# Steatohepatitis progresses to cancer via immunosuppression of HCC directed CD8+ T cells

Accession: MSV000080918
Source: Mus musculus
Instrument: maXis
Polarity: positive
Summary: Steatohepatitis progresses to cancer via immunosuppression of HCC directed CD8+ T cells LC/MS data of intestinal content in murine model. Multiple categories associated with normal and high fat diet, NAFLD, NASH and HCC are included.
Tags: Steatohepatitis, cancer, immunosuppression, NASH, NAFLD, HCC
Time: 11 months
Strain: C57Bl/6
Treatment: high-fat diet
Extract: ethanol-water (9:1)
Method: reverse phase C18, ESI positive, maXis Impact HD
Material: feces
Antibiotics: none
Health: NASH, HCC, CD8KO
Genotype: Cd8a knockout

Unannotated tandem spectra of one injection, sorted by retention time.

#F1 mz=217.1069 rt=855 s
strong (>30%): 217.1065
medium (5-30%): 174.1102 190.1472 191.1361
weak (<5%): 133.9297

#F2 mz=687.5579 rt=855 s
strong (>30%): 685.5389 687.5568
medium (5-30%): 333.7208 389.9657 633.4775 667.4567 667.7827 684.5530
weak (<5%): 101.0723 110.9834 118.0854 161.1358 297.2340 324.8733 651.5312 668.1307 685.4225 685.4698

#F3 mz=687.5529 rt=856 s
strong (>30%): 687.5524
medium (5-30%): 685.5436
weak (<5%): 99.0807 215.1482 223.1323 319.2643 387.9373 408.3082 546.4153 587.4703 667.4456 667.7864 668.1194 679.4780 684.5630 685.4294 685.4838 685.8171

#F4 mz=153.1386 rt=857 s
strong (>30%): 153.1400
medium (5-30%): 152.0862 153.1080
weak (<5%): 153.0638

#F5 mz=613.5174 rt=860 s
strong (>30%): 611.5040 613.5148
medium (5-30%): 263.1611
weak (<5%): 77.0352 123.1139 135.1188 180.1827 181.1586 201.1606 239.0973 321.2827 348.3449 389.3429 514.4276 547.3633 577.1254 577.4589 610.4847

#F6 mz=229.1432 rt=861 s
strong (>30%): 229.1425
medium (5-30%): 142.9854 145.9572 148.0808 149.0672 158.9602 163.9702 165.9680 186.9889
weak (<5%): 86.0958

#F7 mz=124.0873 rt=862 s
strong (>30%): 124.0873
weak (<5%): 84.0450

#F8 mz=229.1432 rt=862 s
strong (>30%): 229.1439
weak (<5%): 132.0637

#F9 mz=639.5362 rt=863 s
strong (>30%): 637.5187 639.5352
medium (5-30%): 101.0712 121.1038 158.9840 330.2488 331.2581 385.3605 529.4132 547.5018 556.5109 572.4413 592.3874 606.5192 623.5820 636.4948 636.5298 637.4362

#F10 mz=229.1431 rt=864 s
strong (>30%): 229.1431
weak (<5%): 119.9764 138.9682 148.0828 182.1172 189.1057

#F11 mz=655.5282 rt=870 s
strong (>30%): 653.5132 655.5280
weak (<5%): 344.2324

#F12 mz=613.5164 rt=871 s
strong (>30%): 613.5155
medium (5-30%): 611.4995
weak (<5%): 109.1025 160.9454 162.0587 224.1334 263.1635 329.2375 445.5201 473.3971 513.4278 591.1656 611.4124

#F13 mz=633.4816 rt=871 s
strong (>30%): 633.4825
medium (5-30%): 267.1344 630.5174 631.5300
weak (<5%): 101.0721 174.0641 187.0709 227.1027 227.8083 241.1134 255.1348 322.2109 324.2024 325.2071 348.2489 565.4567 600.0541 631.4597

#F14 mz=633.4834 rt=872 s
strong (>30%): 633.4819
medium (5-30%): 267.1352 324.2040 630.5171 631.5291
weak (<5%): 131.0107 174.0678 227.1015 241.1180 268.1421 307.2678 565.4521 566.4568 574.1303 617.5743 629.4940 631.4584 631.5878

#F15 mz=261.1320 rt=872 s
strong (>30%): 90.9754 149.0950 175.1181 189.0923 202.1345 258.7336

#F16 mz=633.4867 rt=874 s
strong (>30%): 633.4830
medium (5-30%): 630.5336 631.5286
weak (<5%): 227.1071 241.1189 255.1132 255.1364 267.1364 310.2000 324.2113 325.2133 326.2160 363.9442 498.8901 582.3925 615.5701 631.3928 631.4743

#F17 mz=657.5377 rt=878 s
strong (>30%): 655.5264 657.5395
medium (5-30%): 654.5133

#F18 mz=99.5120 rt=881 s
strong (>30%): 88.0032 97.0088 98.0079
medium (5-30%): 83.9939 89.0012 90.0005

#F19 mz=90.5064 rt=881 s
strong (>30%): 88.0034
medium (5-30%): 78.9987 87.0035 88.9995

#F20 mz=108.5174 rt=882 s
strong (>30%): 87.0022 98.0103
medium (5-30%): 77.9988 96.0135 98.9213 99.9460 105.0133 106.9874 107.0144

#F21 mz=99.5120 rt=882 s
strong (>30%): 88.0017 97.0090
medium (5-30%): 87.0032 88.9997 96.0097 97.0673 98.0081
weak (<5%): 74.9370

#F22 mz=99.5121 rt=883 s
strong (>30%): 88.0032 89.0031 97.0105 98.0066
medium (5-30%): 78.9983 84.0456 87.0033 88.0258 90.9458 93.0012 94.0003 96.0123

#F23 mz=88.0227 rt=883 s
strong (>30%): 86.5048

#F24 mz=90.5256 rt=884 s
strong (>30%): 77.9981 87.0040 88.0048
medium (5-30%): 79.0132 87.9868 88.0232
weak (<5%): 89.0015

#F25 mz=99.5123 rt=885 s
strong (>30%): 87.0033 88.0045 97.0100
medium (5-30%): 77.9953 78.9974 79.0160 84.0007 88.0205 89.0006 90.9446 91.0244 92.0050 96.0108 98.0083
weak (<5%): 91.0088

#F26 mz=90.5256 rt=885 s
strong (>30%): 87.0032 88.0032 88.0224
medium (5-30%): 77.9985 79.0183

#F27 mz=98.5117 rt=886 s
strong (>30%): 79.0160 87.0043 96.0094 97.0091
medium (5-30%): 77.9978 82.9958 86.9020 88.0034 89.0017 90.9476 95.0121 95.8577

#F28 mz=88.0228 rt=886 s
strong (>30%): 86.0072

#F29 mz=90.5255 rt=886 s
strong (>30%): 87.0035
medium (5-30%): 77.9984 88.0033 88.0215

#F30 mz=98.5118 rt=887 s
strong (>30%): 87.0036 96.0080 97.0087
medium (5-30%): 86.0059 88.0038 90.9461
weak (<5%): 83.1175

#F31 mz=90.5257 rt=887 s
strong (>30%): 87.0035
medium (5-30%): 77.9990 79.0150 82.9954 88.0057 88.0230

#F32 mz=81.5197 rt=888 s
strong (>30%): 79.0169
medium (5-30%): 77.0365 78.0358 79.1063

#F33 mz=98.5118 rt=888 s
strong (>30%): 87.0033 96.0083
medium (5-30%): 78.0000 82.0640 84.9607 87.0737 88.0032 89.0005 90.9484 95.0124 97.0073

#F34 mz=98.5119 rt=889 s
strong (>30%): 87.0032 96.0093
medium (5-30%): 77.9974 90.0051 90.9452
weak (<5%): 86.0067 95.0132

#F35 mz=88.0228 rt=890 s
strong (>30%): 77.9978 86.0057
medium (5-30%): 82.9940 84.0162 85.0071

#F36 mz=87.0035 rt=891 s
strong (>30%): 75.0076 84.0149 87.0047
medium (5-30%): 76.9977 84.1187

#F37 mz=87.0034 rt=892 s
strong (>30%): 84.0148
medium (5-30%): 87.0022

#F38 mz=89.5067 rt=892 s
strong (>30%): 87.0036
medium (5-30%): 77.9978

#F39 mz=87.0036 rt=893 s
strong (>30%): 75.0095 77.0018 84.0139 87.0032

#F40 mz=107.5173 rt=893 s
strong (>30%): 86.0051 93.0206
medium (5-30%): 75.0102 76.9995 82.9827 84.0130 88.9534 93.1177 94.0143 95.0112 96.0084 97.0090 97.9547 99.9482 102.0246

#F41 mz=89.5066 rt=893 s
strong (>30%): 87.0036
medium (5-30%): 77.9983 82.9979 86.0061

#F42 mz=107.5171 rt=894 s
strong (>30%): 86.0071 93.0205 95.0106
medium (5-30%): 75.0098 76.9983 84.0135 86.0646 86.1054 86.9960 88.9389 91.9525 99.0144 100.8840 102.8653 104.0166 105.0291

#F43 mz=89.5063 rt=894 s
strong (>30%): 87.0036
medium (5-30%): 77.9978 86.0051
weak (<5%): 88.0030

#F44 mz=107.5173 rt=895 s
strong (>30%): 86.0058 93.0196 95.0110
medium (5-30%): 74.9031 84.0128 86.1168 87.0041 96.0104 98.0664 99.0038

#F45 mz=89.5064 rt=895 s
strong (>30%): 87.0034
medium (5-30%): 77.9981 86.0055

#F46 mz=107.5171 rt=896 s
strong (>30%): 86.0055 93.0202
medium (5-30%): 76.9888 82.9817 84.0156 92.0286 94.0108 95.0120 105.0284

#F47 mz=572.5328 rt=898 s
strong (>30%): 526.5104
medium (5-30%): 131.0037 187.9983 395.4787 397.8977 423.4343 454.9678 472.7271 520.6157 522.6401 526.9703 527.0141 531.4948 535.5065 539.5048 540.4855 541.5067 543.4988

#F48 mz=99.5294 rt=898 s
strong (>30%): 87.0038 96.0089
medium (5-30%): 77.9984 90.9478

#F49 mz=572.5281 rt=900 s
strong (>30%): 188.0009 526.5115
medium (5-30%): 119.0028 119.8595 164.9671 210.8599 268.1264 453.4324 460.9086 464.9944 493.9058 509.5948 522.8905 524.6559 525.0958 529.1523 543.5037 555.5522

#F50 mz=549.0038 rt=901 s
strong (>30%): 526.5087 526.9918 537.5072 538.4928 539.0020 539.5025
medium (5-30%): 92.9423 115.9617 133.9689 323.9501 407.4258 409.4188 433.9427 455.8196 505.0062 527.4909 527.9937 535.5237

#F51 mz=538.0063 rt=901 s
strong (>30%): 498.4980 507.5025
medium (5-30%): 95.0083 198.8524 236.9102 264.9388 348.9012 350.2743 399.0896 412.7574 454.9393 458.8392 476.1351 489.4849 501.3646 507.4564 510.5113 526.0101
